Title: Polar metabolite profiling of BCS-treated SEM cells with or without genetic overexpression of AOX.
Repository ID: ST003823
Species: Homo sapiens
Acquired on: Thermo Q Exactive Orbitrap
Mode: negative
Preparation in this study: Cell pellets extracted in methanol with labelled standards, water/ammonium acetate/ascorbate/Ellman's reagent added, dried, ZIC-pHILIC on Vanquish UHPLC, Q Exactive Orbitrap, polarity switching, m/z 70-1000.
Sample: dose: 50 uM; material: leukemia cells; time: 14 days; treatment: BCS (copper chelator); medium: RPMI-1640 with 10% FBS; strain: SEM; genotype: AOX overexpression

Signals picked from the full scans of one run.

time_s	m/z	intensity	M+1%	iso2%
365	369.007	8.9e4	-	-
365	354.011	7.1e4	-	-
365	118.030	6.7e4	-	-
365	583.062	5.8e4	-	-
365	96.970	5.7e4	-	-
365	295.886	5.5e4	-	-
367	363.039	1.4e5	-	-
367	408.046	3.8e5	-	-
367	120.999	2.5e5	-	-
367	557.023	2.2e5	25	-
367	228.993	2.2e5	-	-
367	124.988	2.1e5	-	-
367	161.036	1.8e5	-	-
367	193.024	1.5e5	-	-
367	384.050	1.5e5	-	-
367	321.046	1.4e5	-	-
367	230.019	8.2e4	-	-
367	142.015	7.3e4	-	-
367	274.892	7.3e4	-	-
367	133.014	7.1e4	-	-
367	248.080	7.1e4	-	-
367	419.068	7.0e4	-	-
367	281.051	6.7e4	-	-
367	306.975	6.3e4	-	-
367	311.995	5.5e4	-	-
367	211.098	5.5e4	-	-
368	191.039	2.2e5	-	-
368	427.054	1.8e5	-	-
368	721.002	1.1e5	-	-
368	205.035	1.0e5	-	-
368	124.022	9.5e4	-	-
368	200.174	8.1e4	-	-
368	248.002	7.6e4	-	-
368	103.004	7.4e4	-	-
368	177.092	7.2e4	-	-
370	383.047	9.7e5	-	-
370	401.057	3.0e5	-	-
370	278.012	1.9e5	-	-
370	108.004	1.9e5	-	-
370	118.014	1.7e5	-	-
370	88.988	1.2e5	-	-
370	218.024	1.1e5	-	-
370	802.933	9.5e4	-	-
370	307.048	9.3e4	-	-
370	122.007	8.7e4	-	-
370	782.950	8.1e4	-	-
370	700.023	7.5e4	-	-
370	384.098	7.3e4	-	-
370	405.048	6.0e4	-	-
370	317.044	5.6e4	-	-
371	503.196	6.3e4	-	-
371	154.015	1.9e5	-	-
371	116.035	8.4e4	-	-
371	333.019	8.2e4	-	-
373	556.025	8.0e5	-	-
373	316.040	2.5e5	-	-
373	577.003	1.3e5	-	-
373	209.003	1.3e5	-	-
373	197.979	1.2e5	-	-
373	100.004	7.7e4	-	-
373	574.082	7.4e4	-	-
373	241.145	6.3e4	-	-
373	425.004	6.2e4	-	-
373	236.105	6.2e4	-	-
373	354.961	5.6e4	-	-
374	573.031	1.2e5	-	-
374	369.004	7.5e4	-	-
374	187.022	2.7e5	-	-
374	197.977	1.4e5	-	-
374	216.030	8.0e4	-	-
374	80.891	7.7e4	-	-
376	728.996	8.8e5	32	-
376	781.954	1.3e5	-	-
376	265.148	9.0e4	-	-
376	154.995	8.4e4	-	-
376	411.048	6.7e4	-	-
376	277.944	6.7e4	-	-
376	200.010	5.1e4	-	-
377	557.023	2.5e5	-	-
377	334.975	8.7e4	-	-
377	246.019	2.7e5	-	-
377	363.175	8.0e4	-	-
379	264.160	1.9e5	-	-
379	137.024	1.1e5	-	-
379	250.145	1.1e5	-	-
379	291.160	9.1e4	-	-
379	275.133	6.9e4	-	-
379	395.174	5.2e4	-	-
379	335.179	5.1e4	-	-
379	226.013	5.1e4	-	-
379	253.217	4.9e4	-	-
380	275.044	1.0e5	-	-
380	335.059	8.3e4	-	-
380	143.108	9.9e5	-	-
380	148.044	2.5e5	-	-
380	187.042	1.6e5	-	-
380	122.033	9.2e4	-	-
380	103.040	9.2e4	-	-
380	155.071	8.9e4	-	-
380	750.978	8.5e4	-	-
380	247.026	7.0e4	-	-
380	117.056	6.9e4	-	-
380	185.987	6.7e4	-	-
380	293.997	6.2e4	-	-
381	398.967	7.3e4	-	-
382	217.020	7.6e5	-	-
382	203.083	4.7e5	-	-
382	118.014	9.1e4	-	-
382	183.103	8.5e4	-	-
382	173.082	7.7e4	-	-
382	220.007	7.5e4	-	-
382	385.979	7.5e4	-	-
382	141.092	7.3e4	-	-
382	116.983	7.2e4	-	-
382	197.914	6.0e4	-	-
382	173.118	5.3e4	-	-
383	128.035	5.8e5	-	-
383	154.058	5.3e5	-	-
383	197.977	1.2e5	-	-
383	154.981	9.7e4	-	-
383	333.019	6.1e4	-	-
385	123.009	2.3e5	-	-
385	90.750	6.3e4	-	-
385	89.021	6.2e4	-	-
386	80.780	2.8e5	-	-
386	440.970	8.0e4	-	-
386	200.986	6.4e4	-	-
386	122.006	5.9e4	-	-
388	748.981	3.8e5	-	-
388	337.022	2.9e5	-	-
388	170.020	8.7e4	-	-
388	112.999	8.3e4	-	-
388	233.015	8.1e4	-	-
388	154.996	6.9e4	-	-
388	245.039	6.0e4	-	-
388	458.981	5.8e4	-	-
388	91.029	5.7e4	-	-
388	130.051	5.3e4	-	-
389	394.912	1.9e5	-	-
389	274.988	9.2e4	-	-
389	459.905	6.3e4	-	-
389	425.989	2.8e5	-	-
389	275.029	1.6e5	-	-
389	199.134	9.5e4	-	-
389	185.112	8.5e4	-	-
389	113.061	7.5e4	-	-
389	303.045	6.6e4	-	-
389	782.950	6.3e4	-	-
389	295.885	6.1e4	-	-
389	518.016	5.8e4	-	-
390	384.975	3.9e5	-	-
390	362.956	1.2e5	-	-
390	334.984	6.2e4	-	-
391	112.988	8.0e5	-	-
391	699.021	1.8e5	-	-
391	749.984	1.3e5	-	-
391	715.014	8.0e4	-	-
391	183.012	5.8e4	-	-
392	770.962	1.5e5	-	-
392	334.996	1.3e5	-	-
392	118.041	1.0e5	-	-
392	394.944	1.0e5	-	-
392	339.009	6.7e4	-	-
392	722.004	5.8e4	-	-
394	254.015	7.9e5	-	-
394	87.009	5.2e5	-	-
394	248.973	4.5e5	-	-
394	236.005	1.9e5	-	-
394	261.010	1.8e5	-	-
394	177.092	1.0e5	-	-
394	135.045	1.0e5	-	-
394	172.958	6.4e4	-	-
394	291.008	5.9e4	-	-
394	322.981	5.1e4	-	-
394	290.013	5.0e4	-	-
395	216.030	7.3e4	-	-
395	764.954	7.0e4	-	-
395	400.948	6.5e4	-	-
395	118.030	6.4e4	-	-
395	362.810	5.9e4	-	-
395	168.008	5.7e4	-	-
395	287.923	4.8e4	-	-
396	274.005	4.9e4	-	-
397	730.995	5.4e4	-	-
398	115.040	3.8e5	-	-
398	721.002	1.5e5	-	-
398	173.118	7.0e4	-	-
398	134.025	6.0e4	-	-
400	395.020	1.2e5	-	-
400	221.082	5.4e4	-	-
400	200.986	4.8e4	-	-
401	87.009	5.6e5	-	-
401	173.082	8.6e4	-	-
401	116.983	6.8e4	-	-
401	172.958	6.1e4	-	-
403	159.015	7.6e4	-	-
404	153.990	4.9e4	-	-
404	182.989	4.9e4	-	-
406	260.992	6.1e5	11	8
406	350.977	3.8e5	-	-
